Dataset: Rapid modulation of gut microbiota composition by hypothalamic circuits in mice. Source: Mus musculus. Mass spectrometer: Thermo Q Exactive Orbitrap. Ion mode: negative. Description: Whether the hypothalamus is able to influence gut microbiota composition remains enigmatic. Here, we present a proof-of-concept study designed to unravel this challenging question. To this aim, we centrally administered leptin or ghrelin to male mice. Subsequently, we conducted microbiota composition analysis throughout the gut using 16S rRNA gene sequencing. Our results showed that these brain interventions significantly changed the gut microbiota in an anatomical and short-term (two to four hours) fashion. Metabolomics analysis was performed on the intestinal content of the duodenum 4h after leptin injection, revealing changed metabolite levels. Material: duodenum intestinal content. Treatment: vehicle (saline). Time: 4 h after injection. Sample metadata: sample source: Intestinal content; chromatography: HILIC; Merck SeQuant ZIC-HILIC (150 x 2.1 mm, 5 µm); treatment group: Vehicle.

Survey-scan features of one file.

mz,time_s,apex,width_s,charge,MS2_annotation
530.3017,545,2.2e7,10,1,
540.3300,545,1.2e7,10,1,LPC 16:0; C24H50NO7P [M+HCOO]-
265.1192,548,1.5e6,13,1,
192.0346,548,9.8e5,29,-,
80.9753,551,5.7e7,23,1,
245.0435,551,1.3e7,29,1,
70.9462,551,5.2e6,13,-,
173.0101,551,5.2e6,39,1,
208.9353,551,3.4e6,10,-,
148.0450,551,2.7e6,13,-,
217.0487,551,2.6e6,16,-,
87.9733,551,2.5e6,13,-,
218.9658,551,2.2e6,36,1,
61.9883,551,1.8e6,36,-,
210.9323,551,1.3e6,10,-,
142.9741,554,3.8e6,10,-,
140.9772,554,3.7e6,13,-,
195.9769,554,3.2e6,10,-,
193.9798,554,2.4e6,13,-,
197.9740,554,1.4e6,13,-,
144.9712,554,1.3e6,10,-,
215.0336,557,6.6e7,13,1,
195.8116,557,5.8e6,23,-,
199.8057,557,3.6e6,23,-,
132.8691,557,1.1e6,36,-,
160.8433,561,4.2e7,23,-,
162.8403,561,4.0e7,23,1,
192.9932,561,9.9e6,13,-,
197.8087,561,7.8e6,23,-,
225.0621,561,3.3e6,13,1,
128.0367,561,2.8e6,42,-,
158.8478,561,2.7e6,23,-,
179.0571,561,2.1e6,13,1,
166.8341,561,1.3e6,23,-,
199.0384,561,1.1e6,13,-,
259.1297,564,9.8e5,19,-,
255.8222,567,3.9e6,19,-,
257.8192,567,3.9e6,19,-,
187.1097,567,2.5e6,16,1,
165.0349,567,2.2e6,13,-,
115.0050,567,1.7e6,26,-,
209.0673,567,1.1e6,16,1,
272.0620,567,1.0e6,16,-,
221.0936,570,2.2e6,13,-,
259.8160,570,1.2e6,26,-,
91.0045,577,1.5e8,13,1,
133.0156,577,5.5e7,83,1,C4H5O5-
61.9883,577,5.8e6,48,-,
208.9352,577,1.4e6,13,-,
116.0730,577,1.2e6,10,-,
126.9372,577,9.3e5,86,-,
80.9753,583,1.6e7,35,-,
305.0180,583,2.3e6,13,-,
150.0241,583,1.1e6,13,-,
244.1303,583,9.5e5,13,-,
197.8087,586,1.2e7,13,1,
195.8116,586,9.3e6,13,1,
257.8192,586,7.0e6,13,-,
255.8222,586,6.9e6,13,-,
187.8618,586,2.8e6,19,-,
217.1198,586,2.5e6,13,1,
251.1037,586,2.1e6,13,1,
259.8159,586,2.1e6,19,-,
189.8589,586,1.8e6,19,-,
201.8028,586,1.2e6,19,-,
215.0335,593,1.0e7,16,1,
89.0251,593,7.0e6,23,-,
225.0621,593,6.9e6,13,1,
179.0571,593,4.2e6,13,1,
242.0520,593,2.3e6,13,1,
124.0086,593,1.7e6,10,-,
180.0676,596,1.8e7,13,1,
190.0947,596,1.8e6,13,-,
115.0050,602,2.7e6,67,-,
152.0495,602,2.2e6,13,-,
163.0817,602,1.4e6,13,-,
195.0518,602,1.0e6,73,1,
174.0417,606,2.0e6,16,1,
245.9843,606,1.1e6,29,-,
134.0189,609,2.0e6,35,-,
91.0014,609,1.2e6,74,-,
140.9874,609,9.2e5,77,-,
360.0717,612,2.0e6,13,-,
487.2518,612,1.0e6,10,-,
89.0251,615,6.6e6,22,-,
160.8431,615,2.6e6,26,-,
162.8403,615,2.5e6,29,-,
231.9321,618,1.3e7,35,-,
61.9883,618,5.6e6,22,-,
152.9970,618,4.4e6,13,-,
337.0444,618,3.7e6,13,1,C10H14N2O9P-
117.0207,618,3.6e6,51,-,
187.9427,618,1.3e6,35,1,
232.9314,618,1.2e6,35,1,
185.0229,621,1.5e7,13,1,
111.0213,621,2.1e6,48,-,
105.0205,621,1.3e6,29,-,
89.0251,625,7.4e6,67,-,
254.9816,625,1.7e6,19,1,
91.0044,628,1.9e8,45,1,
130.0886,628,1.7e6,19,1,
209.0673,628,1.4e6,57,-,
366.0802,631,3.3e6,13,-,
128.0367,634,4.8e6,83,-,
91.0017,634,1.4e6,67,-,
206.1040,637,4.5e6,16,1,
117.0207,637,2.2e6,25,-,
217.1199,637,1.3e6,12,-,
91.0044,650,2.1e8,25,-,
548.7651,650,1.1e6,13,-,
128.9609,653,1.5e8,19,1,
296.8823,653,1.3e7,16,1,
212.9216,653,1.0e7,16,1,
380.8438,653,5.4e6,16,1,
464.8047,653,1.9e6,13,-,
207.9695,656,3.4e7,13,-,
286.9778,656,1.3e7,10,-,
124.0087,660,2.6e8,13,1,
249.0222,660,1.9e7,10,-,
125.0080,660,1.8e6,13,-,
125.0057,660,9.3e5,13,-,
91.0044,663,2.0e8,29,-,
130.0522,666,1.2e6,13,-,
160.0626,666,1.0e6,13,-,
118.0524,669,9.7e7,13,1,
123.0628,669,1.8e7,13,-,
61.9883,669,4.2e6,9,-,
135.0312,669,3.2e6,13,-,
173.0101,669,2.3e6,13,1,
231.9319,669,2.2e6,16,-,
154.9998,669,1.6e6,13,-,
196.0293,669,1.3e6,9,-,
88.0410,672,9.6e6,9,1,
256.0497,672,1.3e6,13,-,
130.0635,675,1.4e8,9,1,
261.1316,675,1.7e7,9,-,
131.0605,675,1.5e6,9,-,
198.0504,675,1.1e6,16,-,
88.0411,679,3.5e7,9,1,
245.0433,679,1.5e7,13,1,C6H14O8P-
176.0686,679,3.7e6,9,-,
242.0550,679,9.6e5,16,-,
110.9866,682,1.0e7,13,-,
93.0086,682,2.2e6,57,-,
117.0207,682,1.8e6,32,1,
78.9594,682,1.4e6,10,-,
91.0044,685,2.3e8,32,-,
159.0786,685,2.0e6,13,1,
133.0155,688,2.6e7,28,1,
89.0251,688,6.2e6,29,-,
108.0137,688,3.3e6,13,-,
61.9883,688,2.5e6,10,-,
148.0450,688,1.4e6,70,-,
195.0517,688,9.6e5,32,1,
128.0367,691,6.4e6,26,-,
147.0504,691,6.1e6,13,-,
193.0361,691,1.4e6,13,-,
306.0766,695,1.7e7,13,1,
214.0339,695,3.9e6,13,-,
236.0155,695,2.1e6,10,-,
328.0585,698,5.4e6,13,-,
346.0561,698,1.2e6,16,1,
112.9870,701,1.9e8,19,1,
180.9741,701,4.0e7,16,1,
248.9607,701,3.9e7,16,1,
316.9482,701,2.3e7,16,-,
384.9355,701,1.3e7,16,-,
452.9226,701,7.1e6,16,-,
520.9094,701,3.9e6,16,-,
588.8976,701,2.5e6,16,-,
225.0621,704,9.2e5,16,1,
145.0631,711,7.8e6,13,1,
213.0499,711,3.3e6,13,-,
323.0288,711,1.6e6,13,1,
281.0366,711,1.2e6,13,-,
91.0044,714,1.9e8,38,1,
128.0367,720,2.6e6,22,-,
172.0238,720,1.5e6,10,-,
189.0138,720,1.2e6,10,-,
131.0475,723,6.0e6,10,1,
171.0075,723,4.1e6,16,1,
130.0886,723,1.2e6,16,-,
132.0315,727,2.0e7,13,1,
112.0530,727,3.1e6,32,-,
137.0419,727,1.4e6,13,-,
91.0015,733,1.3e6,29,-,
359.1685,739,1.5e6,10,-,
89.0251,743,6.3e6,45,-,
61.9883,743,4.2e6,35,-,
146.9672,746,2.5e6,32,-,
175.0733,749,1.2e6,16,1,
174.0894,755,8.2e6,13,-,
131.0838,755,2.0e6,13,-,
237.0844,755,1.2e6,13,-,
61.9883,759,4.5e6,29,-,
91.0044,762,2.1e8,26,-,
80.9753,762,1.7e6,39,-,
214.0493,765,5.0e7,13,1,
133.0155,772,1.4e7,52,1,
96.9705,775,5.6e6,19,-,
231.9320,775,2.1e6,52,-,
194.9472,775,1.6e6,13,-,
142.9762,775,1.2e6,16,-,
245.9843,775,1.2e6,52,1,
273.0379,775,1.1e6,13,-,
91.0044,778,2.3e8,29,1,
91.0015,788,1.4e6,32,-,
61.9883,794,5.3e6,29,-,
146.9672,794,1.5e6,19,-,
111.0213,797,7.1e6,13,1,
80.9753,797,6.6e6,10,-,
89.0251,797,6.3e6,57,-,
130.0885,797,3.1e6,13,1,
82.9723,797,2.6e6,10,-,
207.0516,797,2.4e6,10,1,
195.0517,797,2.2e6,71,1,
163.0259,797,1.1e6,41,-,
164.0727,801,1.2e6,58,-,
302.1013,807,9.1e7,16,1,C9H21NO8P-
242.0802,807,1.0e7,16,1,C7H17NO6P-
91.0044,810,2.0e8,25,-,
559.2046,810,5.6e6,16,1,
292.0720,810,1.8e6,13,1,
111.0213,813,4.1e6,51,-,
91.0012,817,1.2e6,19,-,
61.9883,820,4.1e6,13,-,
606.0738,820,1.2e6,16,1,
112.0530,833,6.5e6,125,-,
231.9320,833,1.4e6,58,-,
91.0044,836,2.1e8,45,-,
61.9883,836,5.5e6,19,-,
80.9753,836,5.4e6,61,1,
191.0682,836,1.7e6,13,-,
160.8431,852,4.0e6,39,1,
164.8371,852,1.1e6,35,-,
61.9884,855,6.3e6,22,-,
82.9724,855,1.8e6,19,-,
91.0013,855,1.6e6,23,-,
187.8618,855,1.2e6,39,-,
146.9672,861,2.9e6,42,-,
228.0649,874,3.6e7,19,1,
89.0251,874,6.6e6,22,-,
168.0442,874,5.6e6,19,1,
115.0050,874,2.0e6,35,1,
411.1305,874,1.4e6,16,1,
117.0207,877,6.4e6,22,-,
80.9753,877,4.7e6,19,-,
111.0214,877,2.6e6,29,-,
105.0205,877,1.6e6,70,1,
91.0044,881,2.0e8,41,1,
115.0050,884,1.5e6,13,1,
89.0251,890,6.3e6,54,-,
112.0530,900,5.2e6,54,-,
194.9283,903,3.0e7,10,-,
96.9610,903,1.4e7,16,-,
196.9240,903,2.7e6,10,-,
231.9320,903,1.8e6,51,-,
91.0044,909,2.0e8,29,-,
61.9883,909,8.2e6,45,-,
111.0213,909,2.7e6,45,-,
61.9883,919,6.8e6,19,-,
91.0045,922,2.0e8,13,-,
82.9724,922,1.5e6,16,-,
61.9883,925,7.3e6,10,-,
128.0367,932,9.4e6,150,-,
91.0013,932,1.5e6,32,-,
160.8431,935,3.4e6,26,1,
61.9884,944,7.9e6,13,-,
162.8402,944,3.4e6,51,1,
187.8618,944,2.0e6,48,-,
115.0050,944,1.6e6,96,-,
189.8589,944,1.3e6,45,-,
89.0251,951,6.2e6,48,-,C3H5O3-
146.9672,954,3.9e6,48,-,
111.0213,954,2.9e6,26,-,
93.0086,964,2.2e6,147,1,
82.9724,964,2.2e6,22,-,
154.0634,967,1.7e7,16,1,
217.0583,967,2.3e6,16,1,
163.0746,970,6.2e6,16,-,
91.0044,973,2.3e8,58,1,
80.9753,977,8.9e6,16,1,
197.8086,977,1.8e6,16,-,
195.8116,977,1.4e6,16,-,
160.8432,980,5.2e6,13,1,
187.8619,980,2.4e6,13,-,
189.8589,980,1.5e6,13,-,
164.8371,980,1.4e6,13,-,
91.0013,986,1.5e6,35,-,
173.1054,989,4.5e6,16,1,
111.0213,996,4.1e6,74,-,
209.0673,996,3.0e6,103,1,
115.0050,996,1.5e6,35,-,
61.9883,999,8.0e6,74,-,
89.0251,999,6.2e6,45,-,C3H5O3-
91.0044,1018,2.3e8,35,-,
82.9724,1018,1.3e6,35,-,
61.9883,1031,7.1e6,13,-,
91.0044,1034,2.3e8,42,-,
93.0086,1034,2.2e6,71,-,
151.0273,1034,1.1e6,256,-,
128.0367,1038,1.4e7,106,1,
160.8432,1038,1.3e7,16,1,
117.0207,1038,1.2e7,13,1,
80.9753,1038,1.1e7,19,-,
82.9724,1038,4.2e6,13,-,
164.8371,1038,3.8e6,13,1,
197.8086,1038,3.8e6,13,-,
195.8116,1038,3.1e6,13,-,
199.8057,1038,1.7e6,13,-,
126.9372,1038,1.4e6,809,-,
112.0530,1044,1.1e7,39,1,
61.9883,1044,7.2e6,16,-,
135.0326,1044,4.2e6,318,1,
399.2754,1044,1.7e6,22,-,
134.0485,1044,1.3e6,324,-,
225.0621,1044,1.1e6,84,1,
89.0252,1050,6.2e6,13,-,
61.9883,1057,6.6e6,87,-,
89.0251,1076,6.8e6,39,-,
112.0530,1083,4.2e6,35,-,
146.9672,1099,8.2e6,77,1,
89.0251,1099,6.7e6,39,-,
92.0077,1099,4.6e6,100,-,
91.0013,1105,1.3e6,51,-,
91.0044,1121,1.9e8,19,-,
91.0044,1144,2.1e8,19,1,
89.0252,1144,6.2e6,19,-,
160.8432,1147,1.5e7,35,1,
128.0367,1147,7.3e6,45,-,
80.9753,1147,6.3e6,16,1,
117.0207,1147,5.8e6,13,1,
164.8371,1147,4.2e6,35,1,
197.8087,1147,3.7e6,16,-,
195.8116,1147,3.0e6,19,1,
199.8057,1147,1.8e6,16,-,
255.8222,1147,1.4e6,19,-,
257.8192,1147,1.3e6,19,-,
61.9883,1160,6.1e6,32,-,
89.0251,1166,7.1e6,13,-,
91.0013,1185,1.5e6,48,-,
61.9883,1189,5.6e6,22,-,
214.8806,1201,3.0e6,96,-,
91.0044,1205,2.0e8,32,1,
89.0251,1205,6.6e6,32,-,
61.9883,1208,5.6e6,26,-,
164.8371,1214,2.2e6,100,-,
91.0044,1227,2.0e8,32,-,
61.9883,1227,5.4e6,29,-,
174.9570,1227,3.2e6,42,1,
61.9883,1250,5.6e6,29,-,
91.0044,1262,2.1e8,42,1,
160.8432,1262,7.5e6,64,-,
89.0251,1262,6.8e6,48,-,
128.0367,1262,3.0e6,16,-,
146.9672,1266,8.0e6,164,-,
61.9883,1282,5.4e6,26,-,
89.0251,1295,6.5e6,55,-,
91.0044,1308,2.0e8,23,-,
128.0366,1308,2.9e6,36,-,
91.0044,1320,1.9e8,13,1,
89.0251,1324,6.5e6,10,-,
61.9883,1324,5.4e6,65,-,
128.0366,1327,2.9e6,36,-,
89.0251,1330,6.5e6,58,-,
91.0014,1333,1.5e6,39,-,
92.0077,1340,4.7e6,51,-,
128.0366,1356,2.8e6,35,-,
160.8432,1362,6.6e6,251,-,
146.9672,1369,8.1e6,106,-,
91.0044,1372,2.0e8,26,-,
91.0044,1394,2.0e8,32,-,
128.0366,1398,2.7e6,16,-,
91.0018,1404,1.3e6,58,-,
128.0366,1417,2.7e6,35,-,
91.0044,1423,1.8e8,13,1,
243.8993,1433,1.6e6,128,-,
91.0016,1449,1.7e6,71,-,
91.0043,1465,2.0e8,16,-,
128.0366,1465,2.9e6,74,-,
93.0086,1468,2.0e6,29,1,
91.0044,1484,1.9e8,29,1,
89.0251,1501,5.8e6,51,-,
241.8992,1504,1.2e6,170,-,
91.0044,1507,1.9e8,38,1,
61.9883,1507,6.3e6,38,-,
216.8772,1536,2.0e6,196,-,
214.8806,1558,6.6e6,209,-,
191.8559,1558,1.5e6,273,-,
91.0044,1561,1.8e8,19,1,
187.8619,1561,1.5e7,424,1,
146.9672,1561,1.2e7,183,-,
160.8431,1561,7.3e6,22,-,
162.8403,1561,7.1e6,273,-,
89.0251,1561,5.4e6,38,-,
159.8797,1561,1.3e6,260,-,
92.0076,1565,4.1e6,80,-,
164.8371,1565,2.1e6,189,-,
91.0013,1565,1.3e6,39,-,
91.0044,1568,1.7e8,13,1,
